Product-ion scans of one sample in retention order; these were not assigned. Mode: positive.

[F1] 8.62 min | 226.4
55.1 29
57.1 16
69.1 20
81.2 34
83.2 36
93.2 16
95.2 27
97.2 20
107.2 19
121.2 19
163.3 30
180.4 64
198.4 13
226.4 100

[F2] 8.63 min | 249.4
79.1 5
81.1 29
107.2 7
121.2 7
143.2 6
149.2 12
161.3 10
171.3 9
189.3 100
203.3 8
231.3 16
231.4 4
249.4 30
249.4 9

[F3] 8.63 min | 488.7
315.4 34
361.5 54
379.5 35
393.5 54
403.6 37
421.6 97
421.6 75
439.6 76
439.6 52
440.6 42
453.6 62
453.7 67
488.8 41
488.8 100

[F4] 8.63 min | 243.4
81.2 11
95.2 11
105.2 11
119.2 16
123.2 13
133.2 20
161.3 49
179.3 9
179.3 19
189.3 13
207.3 100
225.4 21
226.4 11
243.4 14

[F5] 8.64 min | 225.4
81.2 24
93.2 18
95.2 24
105.2 16
119.2 21
123.2 30
141.2 13
161.3 45
165.3 13
179.3 17
189.3 15
207.3 100
225.4 14
225.4 13

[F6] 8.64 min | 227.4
55.1 37
81.2 74
83.2 44
93.2 52
95.2 47
97.2 36
107.2 62
121.2 82
123.2 90
135.2 37
149.2 86
177.3 52
181.4 100
227.4 90

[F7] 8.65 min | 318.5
91.1 14
173.3 7
175.2 8
191.3 49
219.3 100
226.4 12
237.3 18
251.4 92
252.4 8
259.4 9
283.4 8
301.4 7
318.6 10
318.6 35

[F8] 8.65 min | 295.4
107.2 53
153.2 48
175.3 52
177.3 99
203.3 95
205.3 64
217.3 70
221.3 72
235.3 38
235.4 87
237.3 62
263.4 49
277.4 42
295.4 100

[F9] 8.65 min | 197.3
67.1 19
81.2 24
95.2 31
109.2 19
109.2 22
119.2 28
123.2 29
137.2 18
137.2 55
155.3 100
165.3 26
169.3 17
179.3 33
197.3 60

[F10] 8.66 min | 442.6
317.5 43
331.5 44
349.5 42
349.5 58
363.5 40
367.5 45
367.5 43
377.5 41
377.5 84
395.5 63
395.6 86
409.6 44
409.6 100
427.6 48

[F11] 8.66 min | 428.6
247.3 46
275.4 44
303.4 59
307.4 47
317.5 46
321.5 52
335.5 78
349.5 51
353.5 60
363.5 95
381.5 43
381.5 100
395.6 100
413.6 64

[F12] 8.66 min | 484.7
359.5 51
373.5 41
377.5 42
387.5 38
391.6 52
405.6 42
419.5 39
419.6 82
433.6 42
437.6 53
437.6 69
451.6 44
451.6 100
469.7 52

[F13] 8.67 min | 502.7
173.5 51
375.5 56
393.5 44
403.5 50
407.6 59
417.6 53
421.6 48
435.6 100
435.6 48
449.7 45
453.6 92
454.6 52
467.7 99
467.7 55

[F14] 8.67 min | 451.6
357.5 53
371.6 35
373.5 41
385.5 45
399.6 36
403.5 46
403.6 45
417.6 54
417.6 100
433.6 37
435.6 73
435.6 93
451.6 41
451.6 69

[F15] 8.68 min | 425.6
285.4 29
313.5 32
315.4 35
331.5 47
347.5 28
349.5 29
349.5 37
359.5 53
363.5 31
377.5 35
377.5 64
391.6 100
409.6 40
409.6 94

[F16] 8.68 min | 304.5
107.2 14
113.2 12
125.2 28
149.2 27
167.3 25
177.3 24
195.3 98
209.3 24
213.3 12
227.4 15
237.3 78
255.4 32
269.4 100
273.4 19

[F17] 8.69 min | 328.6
81.2 8
95.2 16
98.2 6
98.2 11
99.2 6
112.2 6
123.2 17
140.2 39
141.2 19
158.3 78
159.3 4
176.3 43
311.5 11
328.6 100

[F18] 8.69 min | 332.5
149.2 16
205.3 27
217.3 11
219.4 12
223.4 18
237.4 32
247.4 81
248.4 12
265.4 42
279.4 100
280.4 14
283.4 12
332.6 16
332.6 22

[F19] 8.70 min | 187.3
55.1 16
60.0 2
67.1 3
83.2 29
88.1 100
105.2 3
109.2 13
142.2 3
172.3 2
187.3 6
187.3 45

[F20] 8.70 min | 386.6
231.3 34
259.4 28
263.4 29
277.4 39
291.4 51
309.4 41
319.4 37
319.5 33
323.5 27
337.5 60
351.5 45
351.5 39
369.5 49
386.6 100

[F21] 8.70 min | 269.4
107.2 24
109.2 13
121.2 21
123.2 23
139.2 13
149.2 29
167.3 37
177.3 17
191.3 21
195.3 100
209.3 23
219.3 12
237.3 59
269.4 19

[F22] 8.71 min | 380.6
146.2 10
147.3 49
285.4 12
286.5 68
289.4 10
303.4 13
303.5 12
317.5 12
331.5 12
345.5 20
362.6 12
363.5 17
363.5 27
380.7 100

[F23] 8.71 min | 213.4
57.1 100
79.1 13
93.2 22
105.2 17
107.2 12
111.2 16
119.2 25
121.2 56
123.2 28
139.2 15
153.2 14
159.3 12
177.3 27
195.3 40

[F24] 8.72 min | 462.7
325.5 39
339.5 38
385.5 50
395.6 42
399.6 40
403.6 38
427.6 41
427.6 54
431.6 59
445.6 100
445.7 72
462.6 57
462.7 79
462.7 47

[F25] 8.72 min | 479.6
89.1 23
91.1 15
93.2 19
105.2 17
117.2 15
119.2 19
131.2 16
173.5 14
445.6 25
463.7 28
479.6 100
479.6 19
479.7 34
479.7 21

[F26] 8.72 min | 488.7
109.2 33
173.5 53
233.3 33
363.5 35
391.5 43
395.6 34
423.6 49
441.6 34
455.7 50
455.7 35
459.6 37
473.6 64
473.7 100
473.7 33

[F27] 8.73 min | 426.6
271.4 25
299.4 29
313.5 33
317.5 29
331.5 51
349.5 41
359.5 58
363.5 34
377.5 26
377.5 71
391.6 88
409.6 28
409.6 100
426.6 28

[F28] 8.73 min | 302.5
67.1 28
123.2 20
141.2 11
147.3 18
151.2 19
171.3 20
173.3 9
189.3 49
207.3 69
217.3 40
235.4 72
253.4 100
267.4 11
285.5 20

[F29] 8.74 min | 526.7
399.5 34
431.6 46
445.6 34
459.7 44
473.7 37
477.6 69
477.7 43
478.7 46
491.7 73
491.7 100
492.7 41
509.7 67
509.7 41
526.8 43

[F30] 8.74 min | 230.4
67.1 6
69.1 23
81.2 7
93.2 10
95.2 6
97.2 9
107.2 11
135.3 36
152.3 17
153.3 23
163.3 6
170.3 7
195.3 6
198.3 100

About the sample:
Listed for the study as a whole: Synechococcus, environmental samples
MS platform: Orbitrap ID-X
Method: Orbitrap ID-X, positive mode, MS2
Extract: PPL solid-phase extraction
Data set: DOM Interlab-LCMS 2021 - lab13
